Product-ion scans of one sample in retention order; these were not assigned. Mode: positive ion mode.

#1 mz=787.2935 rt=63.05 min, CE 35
ions = [(329.3445, 61), (330.2861, 51), (582.4032, 78), (639.6947, 51), (640.4297, 170), (657.5811, 246), (658.3930, 1000), (659.3661, 183)]

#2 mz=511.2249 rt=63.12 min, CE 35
ions = [(219.1467, 201), (241.1977, 90), (275.1560, 210), (293.1602, 87), (319.2787, 40), (363.2253, 82), (405.2642, 237), (447.3099, 41), (465.3615, 77), (493.2684, 1000)]

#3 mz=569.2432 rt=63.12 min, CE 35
ions = [(180.9552, 79), (217.0816, 57), (235.0457, 59), (241.2423, 55), (259.2097, 59), (273.1899, 112), (275.1914, 102), (277.0964, 60), (291.3292, 62), (293.3113, 77), (317.2407, 98), (369.2411, 53), (403.2901, 215), (405.2943, 146), (420.3714, 57), (421.2849, 410), (439.2740, 151), (475.4664, 110), (493.4226, 91), (507.3747, 47), (550.4913, 189), (551.3516, 1000)]

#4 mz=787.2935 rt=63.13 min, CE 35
ions = [(329.1898, 107), (457.2977, 49), (581.3187, 98), (639.4212, 194), (640.3865, 52), (657.3978, 1000), (658.3876, 282)]

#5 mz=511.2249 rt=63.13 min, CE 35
ions = [(219.0667, 245), (241.1490, 101), (275.2109, 198), (276.2351, 62), (293.2123, 99), (363.2507, 82), (387.3093, 49), (405.3080, 205), (406.3030, 93), (447.3072, 43), (465.2704, 79), (475.3423, 43), (493.2947, 1000), (494.2823, 416)]

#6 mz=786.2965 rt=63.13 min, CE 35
ions = [(328.2335, 65), (329.2440, 86), (456.3693, 40), (457.4236, 46), (580.3245, 80), (638.4257, 169), (655.4124, 140), (656.4492, 1000), (657.4542, 259)]

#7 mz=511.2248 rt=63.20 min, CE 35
ions = [(219.1595, 180), (241.1957, 99), (275.1833, 200), (293.3049, 75), (363.3530, 88), (387.3769, 43), (405.3263, 197), (465.4240, 91), (475.3259, 40), (493.2598, 1000)]

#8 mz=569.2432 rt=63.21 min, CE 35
ions = [(180.9607, 75), (235.0725, 43), (259.2141, 55), (273.1759, 106), (275.1649, 96), (277.2244, 66), (291.1559, 56), (293.2410, 143), (317.3533, 94), (403.3365, 238), (405.2797, 161), (421.2432, 384), (439.3987, 111), (475.3115, 174), (493.2888, 76), (550.2657, 111), (551.3290, 1000)]

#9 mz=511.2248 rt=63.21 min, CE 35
ions = [(173.0405, 44), (219.0922, 251), (241.1959, 91), (275.2042, 202), (276.1732, 78), (293.1660, 108), (363.2336, 89), (364.3010, 51), (405.2986, 250), (406.3093, 142), (447.2781, 53), (448.3548, 43), (465.2992, 82), (466.3420, 65), (493.2769, 1000), (494.3237, 637)]

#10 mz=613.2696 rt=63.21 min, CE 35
ions = [(175.1382, 109), (181.0541, 89), (217.0805, 57), (241.2186, 88), (273.2076, 291), (275.0892, 334), (293.0895, 47), (299.1730, 47), (317.2974, 111), (321.2462, 112), (375.2681, 89), (403.2577, 486), (421.3283, 571), (431.3245, 47), (449.4597, 84), (465.4130, 67), (519.3521, 69), (537.4868, 69), (577.2583, 48), (581.3441, 49), (594.4901, 273), (595.3912, 1000)]

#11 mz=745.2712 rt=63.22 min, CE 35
ions = [(596.3372, 113), (597.3662, 1000), (614.2776, 64), (615.3391, 322), (727.3194, 55)]

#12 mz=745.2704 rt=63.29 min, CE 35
ions = [(596.5994, 200), (597.3717, 1000), (614.3318, 57), (615.3397, 366), (727.4684, 57)]

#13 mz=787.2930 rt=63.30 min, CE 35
ions = [(329.3412, 104), (457.2763, 60), (511.4255, 51), (581.3981, 101), (587.4271, 40), (638.5086, 54), (639.4659, 175), (656.5417, 258), (657.4296, 1000), (769.2850, 64)]

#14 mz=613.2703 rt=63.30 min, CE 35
ions = [(174.9131, 115), (180.9631, 103), (217.0501, 54), (229.1500, 59), (241.1985, 93), (273.0867, 263), (275.1780, 358), (293.1177, 61), (299.3279, 69), (317.2463, 165), (321.3387, 114), (375.2682, 84), (403.1904, 500), (421.2065, 685), (431.3073, 65), (449.3503, 54), (465.3069, 83), (519.3443, 47), (537.3701, 64), (577.3676, 63), (594.4892, 202), (595.3535, 1000)]

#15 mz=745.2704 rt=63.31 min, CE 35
ions = [(597.3781, 1000), (598.3536, 349), (615.3097, 405), (616.3284, 117), (727.3945, 52)]

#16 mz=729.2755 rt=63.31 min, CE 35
ions = [(277.2842, 184), (323.1358, 124), (365.2761, 45), (435.2719, 60), (453.2701, 108), (580.9413, 43), (581.5647, 69), (598.4756, 184), (599.3545, 1000), (711.4261, 60)]

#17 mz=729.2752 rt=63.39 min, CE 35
ions = [(277.1843, 191), (323.1125, 110), (365.2992, 46), (435.3136, 46), (453.2070, 117), (529.4059, 40), (581.3523, 83), (598.5939, 213), (599.3844, 1000), (711.3752, 68)]

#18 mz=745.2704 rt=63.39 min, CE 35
ions = [(596.6175, 216), (597.3699, 1000), (614.6028, 103), (615.3887, 473), (727.4510, 58)]

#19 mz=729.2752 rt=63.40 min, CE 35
ions = [(277.1930, 150), (323.1750, 130), (435.2646, 52), (453.1895, 144), (529.2598, 40), (581.3818, 70), (599.2974, 1000), (600.3450, 142), (711.3669, 55)]

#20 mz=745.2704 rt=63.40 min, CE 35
ions = [(597.3535, 1000), (598.3417, 370), (615.3099, 527), (616.3463, 177), (727.4016, 60)]

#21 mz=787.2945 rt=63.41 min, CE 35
ions = [(329.3296, 100), (457.3485, 58), (511.4405, 42), (581.1794, 130), (639.4203, 202), (656.4838, 250), (657.4244, 1000), (769.3853, 43)]

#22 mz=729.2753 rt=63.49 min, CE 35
ions = [(271.1223, 41), (277.1606, 170), (323.2388, 109), (435.2325, 41), (453.2066, 120), (529.3088, 40), (581.4515, 79), (598.6070, 187), (599.3799, 1000), (711.3996, 62)]

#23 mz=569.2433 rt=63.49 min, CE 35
ions = [(421.3130, 1000), (422.3112, 276), (439.2155, 228), (440.3181, 52), (493.3243, 93), (551.3246, 171), (552.4362, 61)]

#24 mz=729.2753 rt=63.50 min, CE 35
ions = [(277.1822, 148), (323.0825, 130), (435.1951, 63), (453.1682, 129), (529.3101, 51), (581.3209, 79), (599.3463, 1000), (600.3393, 181), (711.3292, 67)]

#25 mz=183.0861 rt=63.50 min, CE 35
ions = [(129.0274, 117), (141.9434, 60), (147.0006, 597), (164.9929, 1000)]

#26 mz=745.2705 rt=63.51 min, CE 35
ions = [(553.3593, 73), (597.3687, 1000), (598.3859, 494), (615.2989, 960), (616.3469, 428), (727.4092, 117), (728.3513, 70)]

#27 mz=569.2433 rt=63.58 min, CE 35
ions = [(420.4908, 102), (421.3349, 1000), (438.6910, 54), (439.3813, 124), (493.4290, 85), (551.3591, 89)]

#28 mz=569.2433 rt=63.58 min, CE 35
ions = [(421.2881, 1000), (422.3325, 285), (439.2150, 247), (493.3204, 86), (551.2936, 97)]

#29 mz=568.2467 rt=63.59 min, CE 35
ions = [(276.1171, 44), (387.4089, 44), (420.2392, 1000), (421.2848, 452), (437.3586, 99), (438.2876, 175), (439.2979, 74), (492.3080, 100), (493.3718, 60), (549.3886, 58), (550.4081, 151)]

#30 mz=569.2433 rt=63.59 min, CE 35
ions = [(277.1096, 45), (421.2939, 355), (422.3047, 1000), (423.2882, 892), (439.1927, 61), (440.2241, 214), (441.2048, 155), (494.2634, 112), (495.3024, 94), (552.2668, 96), (553.3705, 128)]

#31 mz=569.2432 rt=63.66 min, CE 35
ions = [(421.2445, 1000), (438.6918, 47), (439.3788, 119), (493.2495, 79), (551.3906, 68)]

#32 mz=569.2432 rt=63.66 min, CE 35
ions = [(421.3018, 1000), (422.2970, 293), (439.1996, 191), (440.3183, 41), (493.3036, 69), (551.3353, 86)]

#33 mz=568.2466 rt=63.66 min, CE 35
ions = [(420.2598, 1000), (421.2929, 413), (437.3422, 66), (438.2567, 161), (439.3021, 65), (492.2800, 88), (493.3998, 46), (549.4083, 51), (550.3429, 144)]

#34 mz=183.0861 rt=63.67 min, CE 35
ions = [(68.9850, 40), (128.9748, 107), (141.9860, 61), (147.0099, 636), (164.9898, 1000)]

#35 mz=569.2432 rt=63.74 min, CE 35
ions = [(420.3959, 92), (421.3102, 1000), (439.2510, 137), (493.3218, 103), (551.4319, 125)]

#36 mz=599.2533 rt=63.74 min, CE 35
ions = [(249.1426, 57), (257.2516, 56), (267.2427, 57), (289.1641, 64), (299.2199, 49), (387.1918, 65), (419.2921, 140), (437.2508, 375), (451.3823, 212), (469.2851, 654), (491.3104, 89), (523.3377, 287), (549.3658, 121), (566.7806, 558), (567.4351, 1000), (580.7790, 90), (581.4435, 153)]

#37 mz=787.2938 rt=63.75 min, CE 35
ions = [(329.3642, 40), (511.4028, 51), (535.3229, 54), (553.3073, 45), (563.3286, 145), (580.4165, 63), (581.2694, 314), (639.3817, 221), (656.5522, 280), (657.3865, 1000), (711.4332, 70), (769.5010, 68)]

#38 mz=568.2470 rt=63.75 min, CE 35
ions = [(276.2075, 43), (419.3203, 86), (420.3335, 1000), (421.2831, 436), (437.2568, 200), (438.2714, 230), (439.3083, 70), (491.3377, 109), (492.3666, 92), (493.4158, 54), (549.3734, 101), (550.3046, 216)]

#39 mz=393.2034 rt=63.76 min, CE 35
ions = [(128.9536, 236), (146.9814, 1000), (173.0502, 111), (174.1386, 162), (201.0795, 202), (215.1022, 70), (216.0908, 86), (227.0121, 71), (229.2278, 90), (230.1153, 92), (258.1502, 681), (269.2393, 212), (273.1743, 89), (287.3446, 128), (311.2482, 222), (315.2316, 224), (329.3370, 96), (331.2876, 94), (333.4005, 225), (357.3346, 342), (374.3799, 159), (375.2563, 1000)]

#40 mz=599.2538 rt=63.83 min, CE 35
ions = [(257.2241, 40), (419.3103, 111), (437.2256, 315), (451.2973, 103), (468.4315, 59), (469.3535, 322), (491.3477, 83), (505.3961, 83), (523.3980, 274), (549.5029, 97), (555.5025, 45), (566.3796, 197), (567.2955, 1000), (580.6741, 69), (581.4226, 187)]

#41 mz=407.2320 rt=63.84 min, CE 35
ions = [(131.0450, 52), (151.0544, 41), (161.0383, 159), (193.1826, 48), (197.1616, 902), (215.0681, 344), (241.0707, 220), (259.3109, 73), (277.2131, 250), (295.3262, 179), (361.3202, 59), (371.3214, 98), (389.2533, 1000)]

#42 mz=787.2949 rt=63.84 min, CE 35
ions = [(329.2387, 71), (511.3602, 66), (535.3647, 117), (536.3393, 65), (553.2325, 50), (563.2342, 253), (564.3725, 143), (581.2485, 236), (582.3685, 143), (639.3916, 509), (640.3835, 263), (657.3043, 1000), (658.3539, 498), (711.2945, 92), (712.4512, 48), (769.5164, 54)]

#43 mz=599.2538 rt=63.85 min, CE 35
ions = [(267.2093, 50), (419.3295, 90), (437.3096, 242), (438.3900, 63), (451.3377, 148), (469.3168, 311), (470.3284, 85), (491.3341, 65), (505.4482, 78), (523.3162, 313), (524.3329, 105), (549.4205, 53), (555.4264, 57), (567.2438, 1000), (568.3363, 301), (581.2820, 257), (582.3436, 117)]

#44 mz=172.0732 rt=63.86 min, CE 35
ions = [(130.8996, 1000), (154.0535, 139)]

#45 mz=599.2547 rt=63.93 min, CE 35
ions = [(419.2882, 71), (437.3562, 198), (451.3654, 81), (469.3472, 243), (491.1512, 53), (505.3887, 143), (522.7194, 78), (523.3829, 297), (555.4673, 101), (563.5244, 44), (566.3248, 137), (567.3226, 1000), (580.4499, 81), (581.4271, 234)]

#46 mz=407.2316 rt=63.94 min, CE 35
ions = [(130.9788, 44), (151.0795, 44), (161.0941, 50), (193.2114, 41), (197.0570, 974), (215.0666, 458), (241.1801, 187), (259.2799, 79), (263.0996, 42), (277.2904, 278), (295.2419, 174), (343.3295, 42), (361.4323, 74), (371.3338, 120), (389.3264, 1000)]

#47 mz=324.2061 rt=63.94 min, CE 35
ions = [(268.1981, 1000)]

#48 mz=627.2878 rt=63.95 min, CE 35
ions = [(181.0764, 62), (189.1632, 92), (216.9921, 66), (241.2581, 61), (247.0156, 44), (273.2352, 266), (275.3172, 264), (299.2073, 77), (317.2872, 89), (335.2803, 129), (369.3466, 55), (375.4457, 95), (403.3943, 302), (421.2214, 470), (445.3043, 42), (497.1007, 105), (533.4624, 95), (553.3935, 52), (561.3221, 45), (591.4343, 112), (608.5539, 386), (609.4847, 1000)]

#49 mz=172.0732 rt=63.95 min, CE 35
ions = [(130.8597, 1000), (154.0293, 175)]

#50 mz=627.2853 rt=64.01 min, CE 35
ions = [(180.9448, 93), (189.0961, 179), (217.1748, 59), (241.1491, 100), (273.1664, 292), (275.2278, 236), (289.1450, 83), (293.0497, 50), (299.2157, 60), (317.2936, 116), (335.1526, 182), (375.3441, 54), (403.2822, 491), (420.3195, 56), (421.3781, 589), (445.3244, 50), (463.3652, 49), (533.3905, 57), (565.4894, 40), (591.4434, 55), (608.4119, 181), (609.3727, 1000)]

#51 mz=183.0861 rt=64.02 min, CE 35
ions = [(129.0695, 114), (141.8475, 48), (146.9807, 628), (164.9604, 1000)]

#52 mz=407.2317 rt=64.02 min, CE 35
ions = [(131.0206, 53), (197.0061, 937), (215.0717, 355), (241.0574, 190), (259.2304, 85), (277.2644, 246), (295.3486, 181), (343.3208, 46), (361.4102, 62), (371.3907, 89), (388.4765, 99), (389.3353, 1000)]

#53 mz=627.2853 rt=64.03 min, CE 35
ions = [(181.0947, 75), (189.0108, 162), (217.0550, 62), (241.0513, 84), (247.1117, 44), (273.1404, 269), (275.2189, 225), (276.2303, 44), (289.1700, 58), (299.2577, 70), (317.2025, 135), (335.1782, 172), (375.3439, 61), (403.2405, 466), (404.3193, 121), (421.2708, 582), (422.3802, 101), (445.2703, 42), (591.3446, 54), (609.3819, 1000), (610.3812, 241)]

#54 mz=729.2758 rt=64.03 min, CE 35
ions = [(470.4647, 66), (471.3154, 308), (511.3185, 149), (581.4655, 182), (598.3432, 92), (599.3666, 1000), (600.2745, 44), (711.4933, 201)]

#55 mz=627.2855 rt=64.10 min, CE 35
ions = [(181.1448, 65), (189.0934, 213), (217.0624, 61), (273.1386, 247), (275.1528, 324), (289.1148, 79), (293.0293, 49), (299.1851, 79), (317.2449, 183), (335.2274, 162), (369.3129, 45), (375.2664, 68), (402.4144, 83), (403.3126, 566), (421.1956, 630), (445.4456, 44), (463.4103, 49), (533.2729, 77), (591.5009, 61), (608.3544, 161), (609.4108, 1000)]

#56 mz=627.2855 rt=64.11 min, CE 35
ions = [(181.1598, 84), (188.9880, 202), (241.1752, 114), (273.1120, 222), (274.1541, 61), (275.1945, 298), (276.2680, 65), (289.1726, 114), (293.2598, 45), (299.2793, 67), (301.3763, 54), (317.2351, 173), (335.2028, 149), (369.2617, 53), (375.4491, 65), (403.2789, 496), (404.3608, 90), (421.2941, 519), (422.3557, 119), (463.4293, 60), (609.3788, 1000), (610.4738, 275)]

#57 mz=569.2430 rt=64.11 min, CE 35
ions = [(181.0817, 56), (235.0772, 43), (241.2570, 55), (259.2990, 48), (273.2314, 84), (275.2643, 90), (277.1348, 71), (317.2310, 92), (403.2996, 205), (405.3823, 162), (420.3726, 78), (421.3213, 610), (438.3141, 105), (439.2269, 203), (475.4023, 124), (493.3673, 99), (533.4622, 46), (550.2664, 128), (551.3887, 1000)]

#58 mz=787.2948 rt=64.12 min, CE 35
ions = [(277.2235, 106), (287.0750, 52), (305.1900, 85), (363.2525, 115), (380.1753, 57), (381.2526, 252), (493.3386, 50), (510.2746, 52), (511.2978, 224), (535.3873, 48), (563.4049, 43), (581.4243, 87), (638.5274, 43), (639.5005, 152), (656.4809, 278), (657.4346, 1000), (711.4347, 65), (769.5123, 76)]

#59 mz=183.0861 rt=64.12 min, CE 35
ions = [(129.0489, 118), (141.9557, 52), (146.9898, 630), (164.9778, 1000)]

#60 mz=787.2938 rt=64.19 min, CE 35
ions = [(277.1325, 110), (287.1354, 61), (305.1349, 127), (363.1135, 146), (380.1505, 47), (381.2568, 266), (493.2077, 47), (510.2271, 48), (511.2461, 261), (581.3068, 97), (639.3563, 50), (656.6734, 237), (657.4575, 1000), (711.4344, 95), (769.4559, 61)]

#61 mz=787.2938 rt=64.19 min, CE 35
ions = [(277.2067, 104), (287.1767, 51), (305.1181, 112), (363.2013, 140), (381.2126, 310), (493.2248, 40), (511.2372, 295), (512.3925, 45), (581.3134, 83), (639.3346, 50), (657.4023, 1000), (658.4396, 181), (711.3539, 80), (769.4169, 60)]

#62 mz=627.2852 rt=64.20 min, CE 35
ions = [(180.9789, 81), (189.1228, 169), (217.1731, 55), (241.2439, 87), (273.2118, 227), (274.2301, 65), (275.2118, 215), (289.2786, 82), (299.1588, 58), (317.2279, 144), (335.2744, 208), (375.2803, 55), (403.3099, 444), (404.4277, 89), (421.2738, 545), (422.3138, 126), (439.1649, 43), (445.3460, 47), (463.2787, 56), (591.3808, 79), (609.3827, 1000), (610.4738, 271)]

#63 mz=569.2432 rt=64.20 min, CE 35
ions = [(180.9947, 79), (235.0919, 47), (257.2086, 43), (258.2263, 42), (259.3074, 50), (273.1268, 81), (275.2424, 111), (277.1707, 73), (317.3494, 103), (403.2644, 248), (405.2546, 169), (420.3925, 85), (421.3326, 568), (438.3004, 117), (439.2272, 203), (475.3111, 156), (492.3278, 53), (493.3792, 115), (507.3263, 56), (533.3686, 43), (550.4327, 222), (551.4211, 1000)]

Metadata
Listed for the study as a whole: Petroselinum crispum, blank sample
Mass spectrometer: LTQ-FT (Thermo Fisher Scientific)
Run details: treatment: cultivation shelf grown, 15N labeled; tissue: root; cultivar: Paramount; organism: Petroselinum crispum
Dataset: LC-MS analysis of parsley
